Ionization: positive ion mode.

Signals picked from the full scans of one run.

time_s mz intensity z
34 252.988 1.3e4 -
34 119.018 1.2e4 -
34 278.051 9.4e3 -
34 393.000 6.8e3 -
34 315.024 6.6e3 -
34 204.380 2.5e4 -
34 145.048 2.1e4 -
34 346.997 1.9e4 -
34 158.504 6.6e3 -
34 174.004 5.1e3 -
34 338.180 2.4e4 -
34 144.101 7.0e3 -
34 302.969 1.0e4 -
35 222.135 6.6e3 -
35 96.043 6.2e3 -
35 360.224 2.6e4 1
35 250.112 1.1e4 -
35 246.180 7.7e3 -
35 483.248 5.1e3 1
35 222.629 1.0e4 -
36 193.002 8.5e3 -
36 258.943 7.0e3 -
36 119.035 2.0e4 -
36 237.986 8.2e3 -
36 272.967 6.5e3 -
36 205.019 6.4e3 -
38 347.025 5.4e3 -
38 404.016 5.6e3 -
39 229.152 1.1e4 -
39 175.117 7.0e3 -
41 236.995 1.1e4 -
41 158.154 1.6e4 1
41 136.061 9.7e3 -
41 128.951 1.8e4 -
41 290.134 1.1e4 1
42 241.153 7.1e3 -
42 248.149 2.5e4 -
42 218.151 7.3e3 -
43 255.942 5.3e3 -
43 310.175 7.7e3 1
44 236.070 1.9e4 -
44 227.066 5.7e3 -
46 273.955 8.8e3 -
47 159.968 1.0e4 -
47 236.073 1.9e4 -
48 273.951 7.9e3 -
48 118.122 6.5e3 -
48 206.047 5.5e3 -
49 218.151 7.8e3 -
49 218.980 5.2e3 -
50 203.008 1.3e4 -
50 162.530 8.9e3 2
50 181.026 7.0e3 -
50 346.019 5.6e3 -
50 347.034 5.3e3 -
50 171.535 1.2e4 -
50 313.051 8.0e3 1
50 364.065 6.6e3 -
50 251.149 5.6e3 1
51 113.034 1.9e4 -
51 291.143 5.8e3 -
51 156.980 1.3e4 -
51 216.017 1.0e4 -
51 401.047 9.6e3 -
51 198.006 7.9e3 -
51 338.053 5.4e3 -
52 283.024 7.5e3 -
52 260.195 5.3e3 -
52 91.054 2.1e4 1
52 118.064 6.9e3 -
52 121.064 5.8e3 -
52 95.049 2.4e4 1
52 266.033 2.0e4 -
52 317.996 5.8e3 -
53 215.092 7.4e3 -
55 273.955 7.1e3 -
55 360.022 6.7e3 -
55 189.520 5.4e3 -
55 189.007 2.0e4 -
55 322.075 6.1e3 -
55 344.057 7.8e3 -
55 272.956 5.5e3 -
56 132.101 1.0e4 1
56 86.096 9.0e3 -
56 248.149 2.3e4 1
57 195.963 6.5e3 -
57 236.070 2.2e4 -
58 255.942 6.2e3 -
58 302.154 6.0e3 2
60 260.199 2.0e4 -
60 301.142 7.9e3 -
61 86.096 2.7e4 1
61 300.008 6.7e3 -
61 347.150 6.5e3 1
61 200.075 6.0e3 -
61 234.062 6.5e3 -
61 88.950 2.9e4 -
61 140.999 2.3e4 -
61 77.036 1.7e4 -
61 273.952 1.6e4 -
61 350.833 1.3e4 -
61 220.872 1.3e4 -
61 259.990 9.1e3 -
61 101.950 5.7e3 -
63 385.126 6.1e3 -
63 236.073 1.6e4 -
63 635.135 1.5e4 1
63 275.569 1.5e4 -
63 288.204 1.0e4 1
63 217.707 9.3e3 -
63 269.569 8.2e3 2
63 338.039 7.5e3 2
63 318.069 2.4e4 2
63 355.073 2.3e4 1
63 130.050 2.3e4 -
63 298.572 1.9e4 -
63 307.400 9.7e3 -
63 319.067 9.5e3 1
63 409.085 7.7e3 -
63 394.015 6.9e3 2
63 412.987 6.6e3 -
63 337.042 2.0e4 2
63 538.127 1.4e4 1
63 339.081 9.6e3 -
63 334.041 9.1e3 2
63 242.562 6.5e3 -
64 485.115 1.1e4 -
64 353.016 8.2e3 2
64 328.053 5.7e3 2
66 189.007 7.4e3 -
68 165.048 7.6e3 -
68 255.942 7.0e3 -
71 276.143 5.6e3 -
72 288.204 1.7e4 -
73 139.017 6.7e3 -
73 130.966 1.5e4 -
73 156.041 7.1e3 -
74 255.942 8.1e3 -
74 141.958 3.0e4 -
75 136.061 2.0e4 1
75 154.990 6.0e3 -
76 290.086 1.3e4 -
76 159.969 1.1e4 -
76 269.106 6.1e3 -
76 165.046 7.4e3 -
77 167.012 8.0e3 -
77 257.975 7.2e3 -
78 218.145 2.3e4 -
78 255.942 8.5e3 -
80 272.933 5.2e3 -
80 112.978 5.2e3 -
81 185.115 6.2e3 -
81 110.008 3.2e4 -
82 236.073 3.1e4 -
82 218.151 1.3e4 -
82 236.070 3.0e4 -
83 203.034 7.9e3 -
83 158.961 7.6e3 -
83 255.942 8.4e3 -
84 272.933 5.2e3 -
85 322.054 1.2e4 -
86 249.630 8.1e3 2
87 308.046 1.1e4 -
88 237.989 1.0e4 -
88 205.020 9.6e3 1
88 368.050 1.3e4 -
89 135.030 2.3e4 -
89 193.003 1.6e4 1
89 269.086 1.4e4 1
89 119.035 2.5e4 -
89 159.027 2.5e4 -
89 153.058 2.2e4 -
89 154.022 1.1e4 2
89 370.027 1.1e4 -
89 429.605 1.1e4 2
89 337.062 9.3e3 1
89 229.155 8.6e3 -
89 156.020 6.8e3 -
89 369.011 5.4e3 -
89 371.051 2.6e4 1
89 638.111 2.1e4 1
89 422.102 1.7e4 2
89 621.120 1.6e4 1
89 137.320 1.5e4 -
89 222.040 1.2e4 2
89 412.074 1.2e4 1
89 559.577 9.6e3 -
89 673.086 5.7e3 -
89 556.140 5.5e3 2
89 356.078 5.1e3 -
90 216.017 7.0e3 -
90 673.077 5.4e3 -
90 482.996 9.3e3 1
90 429.066 9.0e3 -
90 388.040 8.8e3 -
90 309.042 7.4e3 -
91 88.951 3.0e4 -
91 77.036 1.8e4 -
91 198.938 1.8e4 -
91 285.099 1.8e4 -
91 88.021 1.7e4 -
91 163.026 1.5e4 -
91 231.907 1.2e4 -
91 350.830 1.0e4 -
91 288.061 1.0e4 -
91 259.989 9.1e3 -
91 368.842 7.0e3 -
95 255.945 7.6e3 -
95 185.023 5.6e3 -
97 303.145 1.0e4 1
97 255.942 7.8e3 -
98 185.115 5.4e3 -
100 255.945 7.8e3 -
100 165.049 6.8e3 -
101 173.078 1.1e4 -
101 165.046 6.9e3 -
102 236.073 3.1e4 -
103 128.019 2.5e4 -
103 232.927 6.4e3 -
103 272.933 5.2e3 -
103 195.961 5.2e3 -
103 218.151 1.1e4 -
103 290.945 9.9e3 -
103 203.034 9.8e3 -
103 257.979 7.8e3 -
104 220.023 7.6e3 -
104 118.122 1.1e4 1
104 79.018 8.5e3 -
105 160.987 1.6e4 -
105 257.975 7.1e3 -
105 162.007 5.1e3 -
105 273.955 1.6e4 -
105 231.910 5.5e3 -
106 112.050 7.9e3 -
106 134.118 1.4e4 1
106 334.026 7.0e3 -
106 189.068 5.3e3 -
107 123.053 1.0e4 -
107 187.056 6.5e3 -
107 293.074 8.3e3 -
107 275.073 5.8e3 -
108 328.177 7.4e3 2
109 255.942 8.1e3 -
109 334.525 5.2e3 -
109 165.047 7.8e3 -
110 417.206 1.4e4 2
110 246.206 3.0e4 -
110 167.013 9.6e3 -
110 284.130 8.1e3 -
111 351.165 8.0e3 2
111 418.171 7.7e3 1
112 309.665 6.2e3 -
112 320.657 6.9e3 2
112 346.034 2.3e4 -
112 355.038 1.8e4 2
112 327.059 1.8e4 2
112 542.067 1.7e4 1
112 630.083 1.6e4 1
112 136.062 1.6e4 -
112 653.110 1.1e4 1
112 334.518 8.9e3 -
112 278.071 6.4e3 -
112 668.028 6.3e3 -
112 338.047 6.0e3 2
113 112.050 1.7e4 -
113 438.226 8.6e3 -
113 302.177 7.6e3 2
113 397.011 5.1e3 -
113 270.504 2.2e4 3
113 152.056 2.2e4 -
113 550.113 6.7e3 -
113 354.028 1.1e4 2
113 405.254 9.5e3 2
113 550.119 6.7e3 -
113 388.213 5.3e3 -
113 294.541 5.1e3 -
114 479.578 6.7e3 2
114 254.161 5.3e3 -
114 302.001 1.0e4 -
114 263.068 9.3e3 1
114 355.156 6.0e3 -
114 149.060 3.4e4 1
114 369.111 2.6e4 1
114 102.046 2.5e4 -
114 246.206 2.2e4 1
114 91.054 2.1e4 1
114 119.073 1.7e4 -
114 420.231 1.6e4 2
114 267.029 1.6e4 -
114 131.049 1.5e4 -
114 93.070 1.3e4 1
114 77.038 1.2e4 -
114 333.989 1.1e4 -
114 204.034 1.0e4 1
114 280.825 9.4e3 -
114 120.868 9.4e3 -
114 234.059 7.9e3 -
114 328.171 7.6e3 2
114 572.135 7.5e3 -
114 251.045 6.6e3 -
114 117.057 6.2e3 -
114 384.714 6.0e3 2
114 391.093 5.4e3 -
114 654.096 5.2e3 -
114 245.058 5.1e3 -
115 320.513 1.9e4 3
115 480.263 1.1e4 2
115 234.062 7.7e3 -
115 281.113 6.8e3 -
115 304.162 5.4e3 -
116 367.149 1.9e4 1
116 336.070 1.2e4 -
117 309.507 1.4e4 3
117 463.755 6.1e3 2
117 441.218 5.6e3 -
117 440.965 6.6e3 2
117 323.073 6.5e3 2
117 322.190 6.4e3 1
117 474.247 2.9e4 3
117 216.194 1.1e4 -
117 365.429 9.6e3 2
117 285.159 7.6e3 -
117 298.914 7.3e3 -
117 480.255 5.9e3 -
118 356.193 3.1e4 -
118 240.102 1.8e4 -
118 236.070 9.6e3 -
118 486.899 9.4e3 3
118 398.545 6.7e3 3
118 250.093 1.1e4 -
118 236.073 9.1e3 -
118 418.228 8.0e3 -
118 262.083 7.6e3 -
118 348.846 7.6e3 3
118 350.212 5.1e3 -
119 475.287 2.5e4 1
119 305.084 6.9e3 -
119 310.128 6.6e3 -
119 404.212 5.7e3 -
119 309.182 8.1e3 2
119 258.485 2.3e4 3
119 387.221 2.2e4 2
119 321.703 1.1e4 -
119 309.186 7.8e3 2
119 70.013 5.5e3 -
119 406.195 5.5e3 2
120 255.942 9.9e3 -
120 294.516 5.4e3 -
120 423.233 5.4e3 -
120 270.154 1.8e4 -
120 330.526 1.2e4 3
120 538.801 7.4e3 -
120 372.187 6.5e3 -
120 294.185 1.2e4 -
120 242.148 5.3e3 -
120 305.689 5.3e3 -
121 365.209 6.9e3 -
121 319.115 5.5e3 -
121 316.053 3.4e4 -
121 88.951 2.7e4 -
121 198.940 2.0e4 -
121 188.917 1.5e4 -
121 231.907 1.1e4 -
121 77.038 1.1e4 -
121 100.111 1.1e4 -
121 341.178 5.3e3 -
121 219.135 1.6e4 -
121 255.945 1.2e4 -
121 185.023 8.1e3 -
121 300.144 7.2e3 2
122 334.652 2.5e4 2
122 272.676 2.3e4 -
122 332.193 1.6e4 -
122 544.341 8.2e3 1
122 223.439 5.3e3 -
122 446.199 3.4e4 1
122 297.804 2.5e4 3
122 630.342 2.3e4 1
122 427.434 2.1e4 -
122 352.197 1.6e4 -
122 517.260 1.4e4 1
122 438.215 1.3e4 -
122 387.186 1.1e4 -
122 285.490 9.3e3 -
122 588.306 8.2e3 -
122 405.198 7.9e3 1
122 251.629 7.6e3 -
122 428.728 7.3e3 -
122 470.738 6.7e3 -
122 465.170 6.5e3 -
122 457.187 6.5e3 2
122 211.132 5.2e3 -
122 306.671 5.1e3 2
122 201.123 1.2e4 -
122 283.127 1.0e4 -
122 353.198 6.7e3 -
122 348.102 5.8e3 -
123 245.093 5.4e3 -
123 214.584 2.1e4 -
123 204.133 1.4e4 -
